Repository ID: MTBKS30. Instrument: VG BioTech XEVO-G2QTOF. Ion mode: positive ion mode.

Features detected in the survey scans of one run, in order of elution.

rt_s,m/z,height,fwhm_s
351,713.194,1.3e2,8
352,493.188,3.6e2,7
352,747.148,3.6e2,9
352,509.183,3.4e2,7
352,1218.327,3.0e2,5
352,528.221,1.9e2,7
352,527.200,1.2e2,7
353,459.163,2.6e2,7
353,1022.408,1.6e2,7
353,591.147,1.5e2,8
355,793.093,2.1e2,4
355,277.221,1.2e2,8
355,121.102,1.1e2,9
356,153.123,1.4e2,8
357,601.279,1.3e2,3
357,190.961,1.1e2,10
357,643.396,1.1e2,4
357,155.108,1.6e2,11
358,275.200,1.4e2,3
358,396.329,1.4e2,4
358,199.133,1.2e2,11
358,188.957,1.4e2,4
358,1082.758,1.1e2,2
359,203.179,2.5e2,8
359,186.957,2.1e2,3
359,650.189,1.9e2,2
359,109.101,1.2e2,8
359,163.038,2.7e2,4
359,293.207,1.8e2,6
359,128.950,1.9e2,3
359,747.159,1.7e2,1
359,156.989,1.3e2,8
359,186.951,1.1e2,9
359,90.504,1.7e2,3
359,1082.490,1.4e2,2
360,512.208,1.4e2,2
360,1082.451,2.3e2,4
361,141.981,1.2e2,6
361,149.928,1.1e2,5
361,572.241,3.6e2,5
361,526.213,1.6e2,5
361,171.144,1.2e2,4
362,570.238,1.8e2,6
362,224.162,1.6e2,7
362,123.079,1.4e2,5
362,526.200,1.2e2,4
363,169.976,2.6e2,7
363,102.032,2.0e2,3
363,139.111,1.6e2,7
363,947.402,1.5e2,4
363,155.067,1.4e2,4
364,193.125,3.0e2,4
364,155.069,2.3e2,4
364,1082.619,2.1e2,4
364,133.100,3.5e2,4
364,544.226,3.8e2,1
364,130.966,2.3e2,3
364,212.133,1.2e2,4
364,195.994,1.1e2,3
364,223.164,1.1e2,1
364,147.118,1.1e2,5
365,1082.890,2.7e2,4
365,1082.466,2.5e2,4
365,128.948,2.4e2,1
365,163.037,2.2e2,5
365,947.895,1.9e2,2
365,239.164,1.6e2,3
365,94.044,1.3e2,4
365,89.508,1.3e2,3
365,1263.345,1.6e2,2
365,90.507,1.5e2,6
365,157.121,1.2e2,3
365,169.121,2.2e2,3
365,139.114,1.3e2,2
365,1083.187,2.0e2,2
365,947.671,2.0e2,1
365,1083.339,1.3e2,2
365,1262.527,1.3e2,1
365,89.505,1.6e2,1
365,947.912,1.4e2,1
366,139.988,2.7e2,2
366,1082.595,2.6e2,3
366,186.957,2.2e2,7
366,295.227,1.1e2,2
366,544.213,1.6e2,2
366,135.118,1.2e2,3
366,169.980,1.9e2,2
366,624.203,2.3e2,1
366,153.129,2.0e2,2
366,133.103,1.7e2,3
366,389.190,1.4e2,2
366,149.929,1.3e2,2
366,483.230,2.9e2,1
366,1082.871,2.0e2,2
366,947.776,1.5e2,2
366,497.244,1.3e2,2
367,947.156,2.1e2,1
367,1082.308,1.8e2,3
367,622.202,1.8e2,1
367,947.514,1.5e2,2
367,109.102,1.1e2,3
367,184.981,3.1e2,2
367,1082.449,2.4e2,1
367,539.208,1.2e2,3
367,483.245,3.7e2,3
367,947.403,1.8e2,3
367,158.002,1.8e2,3
367,110.019,3.5e2,6
367,186.953,3.1e2,2
367,182.988,1.5e2,2
367,229.119,1.3e2,1
367,563.189,1.2e2,2
367,1082.622,3.6e2,1
367,130.965,3.1e2,3
367,169.977,3.0e2,2
367,1082.329,2.2e2,2
367,947.532,2.2e2,1
367,139.112,1.3e2,3
367,199.989,1.2e2,1
367,171.152,1.2e2,1
368,171.137,2.3e2,2
368,190.958,2.0e2,1
368,497.228,1.5e2,1
368,540.206,1.1e2,2
368,1082.464,2.7e2,2
368,624.191,1.5e2,2
368,102.032,1.4e2,2
368,130.050,1.3e2,2
368,139.985,2.4e2,3
368,163.038,2.4e2,3
368,1082.731,2.0e2,2
368,1262.729,1.6e2,2
369,1082.882,1.8e2,3
369,1082.302,2.1e2,2
369,171.144,1.4e2,2
369,141.984,1.3e2,3
369,112.518,1.2e2,3
369,213.146,2.3e2,4
369,1262.708,1.8e2,2
369,90.504,1.6e2,5
369,509.173,1.2e2,1
369,184.984,3.5e2,2
369,609.161,2.9e2,3
369,532.255,1.5e2,4
370,560.286,1.8e2,2
370,113.016,1.5e2,2
370,553.186,1.9e2,2
370,609.167,2.3e2,2
370,402.362,1.5e2,2
371,224.164,1.7e2,3
371,509.182,1.1e2,2
371,147.928,1.1e2,6
371,153.127,2.4e2,1
371,567.159,2.2e2,4
371,1082.312,2.0e2,2
371,1083.023,1.9e2,2
371,546.227,1.7e2,1
371,1262.538,1.2e2,3
371,128.950,3.1e2,4
371,1263.220,1.6e2,2
371,1082.736,2.9e2,2
371,186.958,2.1e2,5
371,1263.377,2.0e2,1
371,1082.863,1.3e2,1
371,211.135,1.2e2,1
371,183.137,1.2e2,4
372,110.021,2.3e2,2
372,493.179,2.1e2,4
372,130.968,1.6e2,4
372,1083.165,1.5e2,2
372,139.990,2.1e2,2
372,188.956,1.3e2,4
372,190.957,1.2e2,6
372,493.189,2.2e2,2
372,1262.865,2.1e2,2
372,139.111,1.5e2,4
372,1083.625,1.3e2,3
372,1082.626,1.2e2,3
372,90.507,2.6e2,4
372,1082.603,2.0e2,1
372,244.190,1.1e2,2
373,567.170,1.9e2,2
373,1082.902,1.6e2,5
373,188.961,1.2e2,3
374,169.975,2.6e2,4
375,675.216,1.3e2,3
375,634.301,1.1e2,4
375,197.157,1.1e2,3
375,109.100,1.4e2,3
375,171.989,1.4e2,4
375,171.145,1.2e2,1
375,1082.331,3.1e2,1
375,165.982,1.2e2,4
375,153.127,2.8e2,7
376,163.042,1.9e2,6
376,1083.300,1.3e2,4
376,185.149,1.2e2,6
376,81.521,1.2e2,2
376,609.177,1.1e2,2
376,158.002,2.2e2,10
376,102.032,1.6e2,4
376,148.059,1.5e2,1
376,182.962,1.4e2,1
376,675.247,1.3e2,1
376,130.049,1.3e2,3
376,541.209,1.3e2,1
376,600.293,2.5e2,1
376,169.118,1.6e2,1
376,154.990,1.5e2,3
376,1082.594,1.5e2,1
376,1262.884,1.3e2,1
376,1082.435,1.3e2,2
376,133.100,1.2e2,2
376,186.954,2.5e2,4
376,1082.466,2.0e2,6
376,171.138,1.4e2,2
377,111.519,1.9e2,1
377,224.167,1.9e2,2
377,186.980,1.6e2,1
377,195.993,1.4e2,4
377,481.221,1.9e2,1
377,1262.530,1.4e2,1
377,1083.452,1.5e2,3
377,188.961,1.4e2,5
377,153.133,1.3e2,2
377,1263.222,1.4e2,2
378,110.016,2.5e2,3
378,1082.604,2.3e2,2
378,111.522,2.8e2,1
378,224.161,2.3e2,2
378,708.386,1.5e2,3
379,184.982,1.6e2,4
379,545.231,3.2e2,3
379,171.993,1.7e2,3
379,113.018,1.7e2,3
379,171.136,1.2e2,2
379,141.958,1.2e2,1
379,566.150,2.6e2,3
379,186.960,2.0e2,5
379,169.124,2.0e2,3
380,423.285,1.8e2,3
380,567.144,1.4e2,4
380,303.564,1.2e2,2
380,121.101,2.3e2,4
380,224.165,1.8e2,3
380,1083.035,1.7e2,3
380,570.232,1.5e2,4
381,523.184,3.2e2,2
381,566.141,1.4e2,2
381,400.364,2.2e2,1
381,113.964,1.5e2,3
381,567.151,1.5e2,2
381,142.122,1.1e2,4
382,524.199,1.6e2,4
382,275.202,3.6e2,4
382,565.131,2.1e2,1
382,1082.303,1.3e2,5
382,842.141,1.1e2,1
382,195.994,2.0e2,3
382,112.518,1.5e2,3
382,171.142,1.2e2,1
382,109.100,3.7e2,1
382,367.184,3.4e2,1
382,529.209,3.3e2,4
382,295.225,2.3e2,3
382,481.228,1.5e2,4
382,173.120,1.3e2,5
382,239.173,1.1e2,3
383,184.982,2.0e2,3
383,188.957,1.5e2,2
383,521.191,3.1e2,3
383,511.193,2.6e2,3
383,111.521,2.2e2,3
383,537.201,1.4e2,3
383,294.215,2.8e2,3
383,511.203,2.7e2,4
383,516.262,2.3e2,4
383,529.298,1.5e2,3
383,609.165,1.5e2,2
383,158.001,1.2e2,4
385,185.155,1.8e2,4
385,1082.450,1.4e2,3
385,528.281,1.3e2,4
385,156.990,1.6e2,6
385,147.931,1.3e2,4
386,139.988,2.6e2,3
386,528.302,2.3e2,5
386,90.507,2.1e2,4
386,295.230,1.9e2,4
386,130.967,1.9e2,4
386,516.222,1.6e2,2
386,155.102,1.1e2,2
386,186.956,2.3e2,3
386,130.047,1.7e2,3
386,532.248,1.6e2,1
386,171.993,1.6e2,2
386,197.155,1.5e2,2
386,400.355,1.4e2,2
386,153.126,2.9e2,5
386,293.206,1.6e2,1
386,509.181,1.2e2,3
387,674.226,1.4e2,2
387,90.504,2.5e2,2
387,171.139,1.5e2,1
387,112.519,1.5e2,2
387,529.201,1.9e2,1
387,553.187,1.7e2,2
387,186.979,1.2e2,2
387,139.111,1.1e2,2
387,182.990,1.1e2,1
388,535.242,3.4e2,2
388,169.972,1.9e2,2
388,407.296,1.3e2,1
388,251.141,1.3e2,1
388,149.933,1.2e2,1
388,1082.454,1.2e2,2
388,425.296,2.3e2,2
388,565.197,1.5e2,2
388,89.508,1.5e2,2
388,497.221,1.3e2,2
388,188.954,1.2e2,3
388,535.225,2.2e2,1
388,163.040,2.0e2,3
388,295.219,1.6e2,2
388,710.386,3.1e2,2
388,691.375,2.8e2,1
388,158.003,1.9e2,4
388,154.989,1.8e2,1
388,692.360,1.8e2,2
388,553.249,3.8e2,3
388,530.189,3.5e2,1
388,515.231,2.2e2,2
388,443.308,1.7e2,3
388,710.365,1.4e2,2
388,156.990,1.4e2,1
389,130.964,2.2e2,1
389,536.240,1.6e2,1
389,130.049,1.3e2,3
389,425.306,3.4e2,2
389,199.178,2.0e2,2
389,182.959,1.2e2,4
389,691.362,3.6e2,1
389,153.130,3.4e2,3
389,182.986,1.4e2,4
389,590.220,1.7e2,3
389,141.981,1.3e2,5
390,171.147,1.4e2,2
390,589.224,1.6e2,2
390,197.150,1.5e2,2
390,565.215,1.2e2,2
390,710.379,2.6e2,2
390,225.145,1.5e2,2
390,224.170,1.4e2,1
390,310.205,1.4e2,2
390,149.928,1.3e2,2
391,190.953,1.6e2,3
391,158.006,1.4e2,2
391,90.506,2.6e2,4
391,565.221,1.9e2,4
391,199.987,1.3e2,3
392,158.000,1.6e2,2
392,111.520,2.4e2,3
392,142.120,1.5e2,3
392,530.200,1.4e2,2
392,295.231,1.4e2,1
392,131.533,1.3e2,3
392,184.992,2.1e2,2
392,197.154,1.1e2,8
392,128.950,2.7e2,3
393,184.985,3.1e2,8
393,295.224,2.0e2,2
393,565.209,1.5e2,3
393,135.118,1.5e2,4
393,163.038,3.6e2,5
393,169.974,2.4e2,2
393,186.981,1.8e2,2
393,182.980,1.1e2,3
393,110.019,3.7e2,6
393,139.112,1.4e2,2
394,224.166,1.7e2,3
394,149.928,1.7e2,3
394,111.524,1.3e2,3
394,113.016,1.8e2,4
394,213.149,1.3e2,3
394,295.219,1.3e2,3
394,188.960,1.2e2,3
396,102.034,2.0e2,5
396,475.177,1.5e2,6
397,316.104,3.1e2,4
397,325.585,2.5e2,4
397,1038.417,2.4e2,3
397,325.101,1.7e2,5
397,149.933,1.3e2,4
398,509.179,3.7e2,5
398,334.085,2.4e2,4
398,431.189,1.7e2,2
398,568.219,1.5e2,2
398,333.586,1.4e2,3
400,188.956,1.7e2,5
400,154.990,1.7e2,3
